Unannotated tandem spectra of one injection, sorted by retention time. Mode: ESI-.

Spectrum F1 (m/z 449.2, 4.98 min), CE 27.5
s (20-100%): 385.2
m (5-20%): 242.9; 285.1; 355.2; 386.3; 404.3; 431.3

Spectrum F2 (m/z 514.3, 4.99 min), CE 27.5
s (20-100%): 514.3
m (5-20%): 353.3; 496.3
w (0-5%): 351.4; 354.4; 369.3; 370.4; 371.4; 388.3; 389.3; 412.3; 430.4; 432.5; 450.4; 469.1; 470.1; 481.3; 497.3

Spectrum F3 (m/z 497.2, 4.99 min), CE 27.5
s (20-100%): 171.9; 417.2; 418.2
m (5-20%): 173.0; 479.4

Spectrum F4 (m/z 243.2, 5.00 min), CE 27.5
s (20-100%): 197.1; 225.2
m (5-20%): 97.0; 99.0; 127.1; 198.2; 207.1; 223.1; 224.2; 243.2

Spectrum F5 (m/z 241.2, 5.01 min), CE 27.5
s (20-100%): 157.1; 223.1
m (5-20%): 83.0; 139.0; 197.1; 224.1

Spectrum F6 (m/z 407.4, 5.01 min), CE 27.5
s (20-100%): 343.3; 344.4; 345.3; 346.3
m (5-20%): 251.2; 289.2; 325.3; 327.3; 353.3; 371.3; 389.4
w (0-5%): 354.4

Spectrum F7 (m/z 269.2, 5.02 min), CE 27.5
s (20-100%): 169.1; 251.2
m (5-20%): 171.0; 197.1; 223.2; 252.3
w (0-5%): 249.1

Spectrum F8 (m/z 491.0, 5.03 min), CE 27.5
s (20-100%): 429.3; 473.3
m (5-20%): 435.5; 446.2; 447.1; 467.9; 472.4; 491.3
w (0-5%): 407.4; 416.2

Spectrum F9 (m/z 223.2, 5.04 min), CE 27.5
s (20-100%): 141.0
m (5-20%): 96.0; 123.9; 195.1; 205.1

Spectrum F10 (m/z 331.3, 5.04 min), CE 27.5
s (20-100%): 313.3; 314.3
m (5-20%): 331.3

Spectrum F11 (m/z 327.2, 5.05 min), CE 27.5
s (20-100%): 265.0; 295.2; 309.1
m (5-20%): 251.3; 296.3; 297.3

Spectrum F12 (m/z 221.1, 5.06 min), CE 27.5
s (20-100%): 177.1
m (5-20%): 123.1; 203.1

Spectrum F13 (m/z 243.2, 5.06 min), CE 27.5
s (20-100%): 197.1
m (5-20%): 141.0; 198.1; 207.1; 223.1; 225.2

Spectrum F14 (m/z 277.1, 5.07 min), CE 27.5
s (20-100%): 205.1; 233.1

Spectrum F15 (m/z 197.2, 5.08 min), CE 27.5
s (20-100%): 179.1; 197.0
w (0-5%): 83.0; 153.0; 164.8; 180.2

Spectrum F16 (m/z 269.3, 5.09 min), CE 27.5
s (20-100%): 139.0; 141.1; 156.9; 225.1; 251.2
m (5-20%): 127.1; 140.5; 155.1; 223.2; 226.2; 252.2; 269.2

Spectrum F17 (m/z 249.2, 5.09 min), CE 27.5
s (20-100%): 205.2
m (5-20%): 206.1

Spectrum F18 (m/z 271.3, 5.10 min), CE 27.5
s (20-100%): 225.2; 226.1; 253.2; 254.2
m (5-20%): 143.0; 144.0; 155.1; 211.1; 252.4

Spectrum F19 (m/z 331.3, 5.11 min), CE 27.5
s (20-100%): 313.2
m (5-20%): 314.3

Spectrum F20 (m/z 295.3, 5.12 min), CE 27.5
s (20-100%): 185.1; 277.2; 278.3
m (5-20%): 183.1; 184.5; 186.1; 207.1; 209.1; 235.2; 251.3; 292.2
w (0-5%): 188.9; 197.1

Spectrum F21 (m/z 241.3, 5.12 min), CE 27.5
s (20-100%): 141.0

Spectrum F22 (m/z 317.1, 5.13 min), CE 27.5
s (20-100%): 273.2

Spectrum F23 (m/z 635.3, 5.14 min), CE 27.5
s (20-100%): 407.2; 481.3
m (5-20%): 245.1; 307.1; 408.3; 463.4; 543.3

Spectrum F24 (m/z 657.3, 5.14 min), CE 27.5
s (20-100%): 245.1; 329.1; 481.3; 482.4; 565.2
m (5-20%): 253.3; 403.0; 566.3

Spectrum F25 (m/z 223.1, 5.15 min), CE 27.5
s (20-100%): 205.1; 223.1
m (5-20%): 203.1

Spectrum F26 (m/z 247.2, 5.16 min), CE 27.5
s (20-100%): 203.2
m (5-20%): 149.1

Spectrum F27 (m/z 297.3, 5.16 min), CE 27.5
s (20-100%): 197.1; 279.3
m (5-20%): 169.1; 179.1; 198.1; 237.1; 251.3; 278.3; 280.3
w (0-5%): 185.1; 253.2

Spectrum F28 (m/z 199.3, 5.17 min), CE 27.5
s (20-100%): 199.1

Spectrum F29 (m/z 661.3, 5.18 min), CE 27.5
s (20-100%): 433.2; 507.3
m (5-20%): 245.1; 307.0; 434.3; 489.4; 569.3

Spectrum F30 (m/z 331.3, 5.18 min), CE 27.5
s (20-100%): 313.3; 314.3
m (5-20%): 279.2
w (0-5%): 331.3

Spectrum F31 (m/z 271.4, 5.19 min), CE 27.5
s (20-100%): 225.2
m (5-20%): 99.0; 155.1; 226.2; 235.1; 251.2; 252.4; 253.2
w (0-5%): 254.3

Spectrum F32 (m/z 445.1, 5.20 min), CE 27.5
s (20-100%): 388.2
m (5-20%): 221.1; 313.3

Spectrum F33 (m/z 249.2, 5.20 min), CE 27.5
s (20-100%): 205.1
m (5-20%): 231.2
w (0-5%): 151.2

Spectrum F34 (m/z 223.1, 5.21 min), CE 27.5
s (20-100%): 166.0; 179.1; 204.4; 205.1; 208.1; 223.1
m (5-20%): 141.0; 151.0; 152.1; 167.3; 178.4; 180.9; 189.9; 191.1; 195.2
w (0-5%): 161.1; 165.0

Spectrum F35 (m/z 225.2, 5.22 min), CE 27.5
s (20-100%): 225.1
m (5-20%): 207.2
w (0-5%): 208.1

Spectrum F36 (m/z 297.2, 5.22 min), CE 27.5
s (20-100%): 183.0; 253.2
m (5-20%): 139.0; 155.0; 184.0; 198.1; 297.2
w (0-5%): 197.1; 233.2; 254.4

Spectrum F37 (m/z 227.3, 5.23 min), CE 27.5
s (20-100%): 208.1; 227.1
m (5-20%): 183.1; 209.1

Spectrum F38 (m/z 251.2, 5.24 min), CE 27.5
s (20-100%): 206.1
m (5-20%): 205.1; 207.1; 232.2; 248.1

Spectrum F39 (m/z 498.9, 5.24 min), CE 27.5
s (20-100%): 249.2; 425.4; 481.4
m (5-20%): 225.0; 423.5; 424.8; 426.4; 428.4; 429.1; 441.3; 453.4; 454.3; 455.4; 463.4; 479.3; 480.5; 484.4; 497.3

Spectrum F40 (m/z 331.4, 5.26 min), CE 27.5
s (20-100%): 313.3; 314.3
w (0-5%): 331.3

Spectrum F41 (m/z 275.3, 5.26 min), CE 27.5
s (20-100%): 231.2
m (5-20%): 177.1; 257.2

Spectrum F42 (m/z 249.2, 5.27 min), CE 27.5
s (20-100%): 205.2
m (5-20%): 151.1; 231.1

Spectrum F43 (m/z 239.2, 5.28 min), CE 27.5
s (20-100%): 239.2
m (5-20%): 221.1
w (0-5%): 222.2; 223.0

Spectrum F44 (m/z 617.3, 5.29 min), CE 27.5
s (20-100%): 241.0; 257.3; 301.2; 315.1; 437.2
m (5-20%): 222.9; 302.3; 316.2; 438.3
w (0-5%): 258.3

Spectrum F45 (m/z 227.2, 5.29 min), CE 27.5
s (20-100%): 227.2
w (0-5%): 125.1; 153.0; 209.3; 212.3

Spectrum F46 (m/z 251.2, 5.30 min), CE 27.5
s (20-100%): 233.1
m (5-20%): 234.3; 251.2
w (0-5%): 231.3

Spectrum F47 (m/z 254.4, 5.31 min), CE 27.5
s (20-100%): 197.3; 234.5; 238.1; 254.4
m (5-20%): 209.2; 211.3; 233.4; 235.3; 239.1
w (0-5%): 240.0

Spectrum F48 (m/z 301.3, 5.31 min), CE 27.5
s (20-100%): 257.2
w (0-5%): 203.2

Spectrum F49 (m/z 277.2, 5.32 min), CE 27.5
s (20-100%): 233.2; 259.2
m (5-20%): 234.3
w (0-5%): 179.1; 257.4; 275.1

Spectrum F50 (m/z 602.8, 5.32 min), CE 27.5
s (20-100%): 257.2; 277.2; 301.2
m (5-20%): 278.2; 302.3; 433.5; 544.7
w (0-5%): 253.2; 258.1; 273.2; 415.5; 501.4; 558.3

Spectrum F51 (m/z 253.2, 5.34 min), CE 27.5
s (20-100%): 253.2
m (5-20%): 235.1

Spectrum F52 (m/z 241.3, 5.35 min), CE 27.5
s (20-100%): 241.2
m (5-20%): 223.3
w (0-5%): 225.2

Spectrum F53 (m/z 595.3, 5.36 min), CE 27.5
s (20-100%): 241.0; 279.2; 315.1; 415.2
m (5-20%): 280.2; 416.3
w (0-5%): 316.2

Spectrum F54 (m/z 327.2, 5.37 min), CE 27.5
s (20-100%): 283.3
m (5-20%): 191.2

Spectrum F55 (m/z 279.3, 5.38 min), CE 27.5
s (20-100%): 261.2
m (5-20%): 262.2
w (0-5%): 259.4

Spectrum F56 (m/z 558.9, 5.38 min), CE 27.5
s (20-100%): 427.3
m (5-20%): 428.4

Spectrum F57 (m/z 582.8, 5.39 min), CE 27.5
s (20-100%): 279.2
m (5-20%): 280.2; 536.5

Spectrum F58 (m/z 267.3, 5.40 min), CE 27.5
s (20-100%): 249.2; 267.3
m (5-20%): 250.2
w (0-5%): 248.2

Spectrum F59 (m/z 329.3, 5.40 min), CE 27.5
s (20-100%): 285.2
m (5-20%): 231.2; 286.3; 311.4

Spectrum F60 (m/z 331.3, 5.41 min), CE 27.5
s (20-100%): 286.3; 313.3
m (5-20%): 232.3; 285.6; 287.3; 312.4; 314.3

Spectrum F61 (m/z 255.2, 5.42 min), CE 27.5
s (20-100%): 255.2
m (5-20%): 237.1
w (0-5%): 238.0

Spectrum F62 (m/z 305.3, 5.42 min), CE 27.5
s (20-100%): 261.3; 287.2
m (5-20%): 207.3

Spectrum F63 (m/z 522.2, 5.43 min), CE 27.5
s (20-100%): 435.3
w (0-5%): 436.4

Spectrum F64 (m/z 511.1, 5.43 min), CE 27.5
s (20-100%): 227.2; 255.2; 281.3; 282.3; 283.2; 284.2; 423.4; 424.4; 467.5; 493.4
m (5-20%): 153.1; 418.2; 443.6; 454.1; 478.1; 492.4; 496.5; 497.5

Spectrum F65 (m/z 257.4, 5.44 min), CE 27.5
s (20-100%): 238.4; 257.2
m (5-20%): 239.2

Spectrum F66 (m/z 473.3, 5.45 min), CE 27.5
s (20-100%): 205.2; 457.4; 458.3; 473.3
m (5-20%): 206.2; 267.1; 443.3; 444.3; 459.3

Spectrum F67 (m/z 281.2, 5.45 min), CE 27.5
s (20-100%): 263.3; 264.3; 281.4
m (5-20%): 111.1; 195.5; 197.2; 261.1

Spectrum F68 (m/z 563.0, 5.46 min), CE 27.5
s (20-100%): 297.3; 325.3
m (5-20%): 282.3

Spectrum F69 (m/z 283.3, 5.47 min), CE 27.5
s (20-100%): 264.3; 283.4
m (5-20%): 111.5; 263.6; 265.3; 266.2

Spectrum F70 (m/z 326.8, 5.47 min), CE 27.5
s (20-100%): 183.0; 184.1; 281.3; 309.3
m (5-20%): 184.9; 198.3; 241.1; 262.2; 283.4; 295.3; 296.3; 298.4; 299.4; 308.1; 311.3; 312.1
w (0-5%): 239.4; 297.3

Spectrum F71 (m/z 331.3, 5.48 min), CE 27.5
s (20-100%): 313.4
m (5-20%): 287.3; 314.3
w (0-5%): 331.3

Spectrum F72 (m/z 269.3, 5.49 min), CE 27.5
s (20-100%): 251.3; 269.4
m (5-20%): 252.4

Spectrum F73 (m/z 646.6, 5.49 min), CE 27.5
s (20-100%): 263.2; 364.4; 365.4; 390.4; 391.5; 614.7; 616.6; 617.7; 627.6; 628.6
m (5-20%): 237.3; 347.4; 366.4; 392.4; 406.4; 598.6; 615.8; 629.7

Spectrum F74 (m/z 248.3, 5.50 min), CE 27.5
s (20-100%): 230.1
m (5-20%): 174.1; 205.1; 231.2; 248.1

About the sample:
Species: Rattus norvegicus
MS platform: Thermo Q Exactive Orbitrap
Study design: Study of cerebral metabolite pools in rat brain after acute cocaine injection and after withdrawal following repeated cocaine, compared with controls.
Method: negative mode, reversed phase C18-PFP
Material: brain tissue
Sample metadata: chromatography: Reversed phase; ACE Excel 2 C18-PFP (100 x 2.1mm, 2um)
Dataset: Cocaine administration and withdrawal
Accession: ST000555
